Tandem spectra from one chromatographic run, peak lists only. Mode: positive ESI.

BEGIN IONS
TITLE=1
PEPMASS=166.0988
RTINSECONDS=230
166.099 999
162.010 251
151.013 71
148.086 122
145.060 119
125.983 109
124.084 421
107.059 75
102.971 71
84.960 513
END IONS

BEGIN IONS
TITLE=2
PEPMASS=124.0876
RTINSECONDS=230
124.086 999
119.020 162
100.947 81
84.957 134
83.061 151
END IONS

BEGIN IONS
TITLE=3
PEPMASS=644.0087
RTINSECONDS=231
644.013 999
641.346 32
641.006 76
640.852 33
637.070 33
608.697 35
594.948 35
578.912 43
572.946 32
564.974 43
531.952 68
514.988 33
483.941 62
435.178 38
414.894 32
397.012 55
368.018 44
287.054 33
276.896 43
266.969 35
254.926 46
248.907 33
231.033 47
209.043 43
191.015 43
168.973 36
167.041 40
89.058 38
END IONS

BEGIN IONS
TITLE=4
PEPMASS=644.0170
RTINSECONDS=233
644.008 999
641.519 53
641.138 43
641.013 112
586.041 63
585.001 47
584.261 55
584.040 49
557.456 39
552.793 45
472.004 73
458.017 55
421.862 41
416.455 45
412.706 61
397.834 71
371.814 37
370.822 47
364.872 41
338.112 43
337.153 41
336.968 41
333.751 49
313.904 41
288.075 43
182.080 47
179.005 47
132.923 67
END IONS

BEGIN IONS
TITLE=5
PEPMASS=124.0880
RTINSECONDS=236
124.085 999
113.032 67
90.949 70
END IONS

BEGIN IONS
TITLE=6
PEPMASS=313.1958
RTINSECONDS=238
313.196 452
311.251 53
311.141 30
311.108 34
311.083 37
309.202 49
308.932 41
299.775 45
293.004 26
279.224 30
277.067 29
273.000 46
256.997 38
236.902 27
235.165 30
230.081 40
230.033 35
214.924 32
189.041 34
175.032 38
163.079 45
150.062 91
149.060 999
146.049 48
143.996 38
132.927 37
123.064 35
117.072 46
END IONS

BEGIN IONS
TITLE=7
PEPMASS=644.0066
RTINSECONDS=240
644.008 999
640.995 78
593.032 75
576.477 72
560.950 78
531.037 84
530.992 68
526.630 72
518.979 68
508.485 90
504.950 87
497.536 81
448.122 121
418.512 103
409.811 72
404.930 90
390.189 87
386.973 78
378.227 81
316.997 68
278.909 65
251.009 65
249.076 84
188.102 78
181.948 72
179.110 84
164.068 87
141.000 121
END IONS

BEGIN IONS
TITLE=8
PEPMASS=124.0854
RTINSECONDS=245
124.084 999
116.972 92
113.958 54
83.059 82
END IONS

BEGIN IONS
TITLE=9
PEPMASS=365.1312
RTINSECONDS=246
363.250 500
363.184 472
362.692 694
361.043 444
360.858 500
360.806 472
358.234 444
342.975 750
339.127 527
309.916 999
307.152 500
305.145 444
299.013 777
274.336 472
269.089 666
267.050 583
260.951 750
235.951 722
223.129 472
216.137 500
201.120 472
200.019 832
197.050 916
182.931 444
171.017 722
167.017 666
125.034 611
END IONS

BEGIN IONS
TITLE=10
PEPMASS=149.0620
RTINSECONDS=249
149.059 999
132.007 82
126.044 94
123.067 55
114.095 52
105.034 307
81.067 61
END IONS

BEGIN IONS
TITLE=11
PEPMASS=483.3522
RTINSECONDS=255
483.348 350
481.295 89
467.088 127
453.008 127
445.108 124
443.061 82
436.120 82
420.866 127
419.056 100
411.761 93
366.867 89
346.880 113
337.103 519
305.043 82
297.903 79
251.207 151
251.182 82
233.173 281
196.886 106
177.160 127
177.132 79
176.138 158
175.134 996
129.102 110
117.091 999
101.095 106
99.985 86
99.076 82
END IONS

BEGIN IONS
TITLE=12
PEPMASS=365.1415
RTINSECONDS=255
365.137 999
363.024 76
360.892 50
360.024 62
322.974 70
300.944 47
298.967 64
239.065 59
218.976 62
210.125 70
199.100 50
157.033 67
151.098 50
140.081 88
139.087 62
139.010 76
129.109 114
123.044 70
117.091 120
115.075 62
106.037 50
END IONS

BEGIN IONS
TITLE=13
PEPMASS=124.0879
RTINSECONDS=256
124.087 999
97.028 94
END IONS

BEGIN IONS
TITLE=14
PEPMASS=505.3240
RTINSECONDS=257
503.319 783
502.798 675
502.284 675
488.852 567
480.541 756
471.437 621
456.984 486
427.219 756
418.088 972
405.994 486
386.945 513
367.999 945
319.931 648
304.032 864
287.099 729
283.140 864
283.031 513
231.048 729
220.952 567
216.030 486
200.993 567
190.925 513
188.079 648
177.036 891
123.023 999
105.032 594
98.914 567
94.071 486
END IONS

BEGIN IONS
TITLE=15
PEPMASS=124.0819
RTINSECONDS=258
96.052 899
96.028 999
END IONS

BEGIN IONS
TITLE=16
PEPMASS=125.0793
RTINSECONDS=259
120.982 320
110.061 377
102.969 754
84.959 999
83.057 566
END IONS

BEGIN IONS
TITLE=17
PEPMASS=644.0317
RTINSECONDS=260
634.229 464
622.005 428
602.017 625
595.657 517
566.961 446
564.349 410
559.985 446
553.696 410
546.935 553
540.933 464
538.308 749
525.017 625
515.974 607
495.140 375
441.122 375
438.912 482
430.959 410
373.957 392
362.887 410
337.102 999
284.196 464
280.157 517
265.077 428
218.979 589
188.106 375
132.143 642
125.029 517
117.087 589
END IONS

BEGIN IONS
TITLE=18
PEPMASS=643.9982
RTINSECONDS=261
639.375 433
633.297 366
604.570 500
602.026 549
564.472 400
548.972 366
532.514 566
503.657 450
482.862 383
448.972 366
437.862 366
433.052 366
376.020 450
352.103 366
338.119 450
338.063 450
326.867 450
288.954 366
285.821 366
266.929 416
233.961 466
171.917 999
135.009 350
134.012 549
133.085 949
124.081 383
113.062 533
86.099 400
END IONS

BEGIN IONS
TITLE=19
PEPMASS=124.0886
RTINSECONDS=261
124.087 999
84.959 106
END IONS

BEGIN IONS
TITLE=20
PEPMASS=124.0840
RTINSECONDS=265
124.086 999
108.958 44
90.947 55
END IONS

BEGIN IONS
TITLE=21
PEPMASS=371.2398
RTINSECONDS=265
371.239 999
369.355 115
369.011 71
359.010 63
358.000 68
349.004 93
348.730 90
348.670 71
342.118 65
340.993 79
339.734 76
329.998 65
329.197 112
328.709 74
327.145 68
327.041 87
321.346 63
319.210 96
318.997 68
285.107 87
274.192 79
242.929 68
186.975 65
182.098 63
136.994 68
111.046 82
END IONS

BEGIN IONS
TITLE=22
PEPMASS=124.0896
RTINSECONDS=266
124.087 999
110.740 81
102.973 43
END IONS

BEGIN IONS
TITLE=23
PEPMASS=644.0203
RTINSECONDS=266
644.011 999
641.070 93
611.040 90
606.657 71
602.045 103
598.972 139
563.350 81
559.020 64
512.519 119
499.213 71
492.907 74
481.981 77
462.982 103
406.953 77
394.192 93
383.005 129
363.220 64
361.847 71
342.879 97
323.061 106
247.069 77
245.904 84
229.809 106
200.928 74
151.012 110
146.093 106
139.044 103
102.065 103
END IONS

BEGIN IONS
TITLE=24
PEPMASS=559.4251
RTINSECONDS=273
559.420 833
542.392 333
541.400 999
541.308 182
517.979 250
498.086 189
480.837 204
452.081 242
447.518 250
421.894 182
407.299 318
367.272 204
349.252 295
337.100 212
292.185 318
273.051 182
267.109 212
267.083 189
233.178 295
230.035 189
221.015 212
208.915 272
177.087 235
175.133 340
144.987 182
126.027 242
117.090 447
117.072 204
END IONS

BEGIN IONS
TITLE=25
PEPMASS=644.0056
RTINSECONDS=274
644.012 999
641.021 107
623.067 51
612.685 84
609.056 47
591.101 62
581.601 70
575.724 66
562.952 56
477.866 47
465.242 62
464.931 64
459.938 49
451.386 60
430.902 54
418.000 60
364.965 47
362.920 72
321.154 47
308.191 49
293.906 47
289.143 49
283.153 58
274.061 51
269.121 54
245.009 60
148.043 45
143.082 72
END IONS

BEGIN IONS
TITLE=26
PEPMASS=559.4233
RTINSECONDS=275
559.418 390
542.399 669
541.392 999
538.944 178
538.075 254
519.088 262
506.471 178
488.157 195
480.006 178
471.978 195
459.970 203
459.180 186
452.933 178
437.867 186
392.828 220
371.902 220
349.276 195
298.046 195
291.176 254
290.906 288
243.949 296
240.974 279
232.232 212
207.940 229
195.031 195
183.036 186
175.134 957
168.041 203
END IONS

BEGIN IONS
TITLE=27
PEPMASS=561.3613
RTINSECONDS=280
561.362 999
559.815 76
558.980 101
547.019 76
540.510 98
533.532 85
529.582 82
513.692 89
499.939 89
488.229 107
486.853 79
461.478 73
451.100 73
413.427 82
396.899 92
373.938 92
360.996 79
314.998 76
294.975 73
280.886 73
258.032 70
221.028 70
198.089 120
188.045 70
186.911 85
177.150 107
174.876 98
124.084 95
END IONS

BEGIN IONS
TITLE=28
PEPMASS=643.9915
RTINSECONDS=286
640.978 532
640.264 510
639.997 447
623.844 638
610.996 680
602.045 595
597.929 765
579.963 595
571.154 595
568.358 468
560.791 808
483.095 489
450.854 532
424.849 447
394.100 447
337.096 468
303.082 617
301.937 574
296.231 510
296.063 680
288.964 447
248.952 787
204.889 999
169.086 447
168.068 447
144.099 702
125.061 680
121.064 489
END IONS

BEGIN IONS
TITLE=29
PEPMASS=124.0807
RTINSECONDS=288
124.087 999
124.064 70
123.094 170
123.054 85
END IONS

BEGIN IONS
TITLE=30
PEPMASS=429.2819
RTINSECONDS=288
429.283 999
406.897 64
396.907 58
387.244 88
373.410 64
367.952 70
362.069 64
361.656 73
360.169 70
354.993 61
344.987 110
340.941 67
331.101 70
324.840 64
320.921 85
320.167 73
317.105 79
311.038 79
295.014 70
230.933 64
229.927 97
223.102 140
156.970 82
143.992 104
136.915 67
125.991 82
86.094 67
84.957 91
END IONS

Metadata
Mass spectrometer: impact
Run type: blank
Method: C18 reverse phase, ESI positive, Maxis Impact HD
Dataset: Malawi Legume Study
Accession: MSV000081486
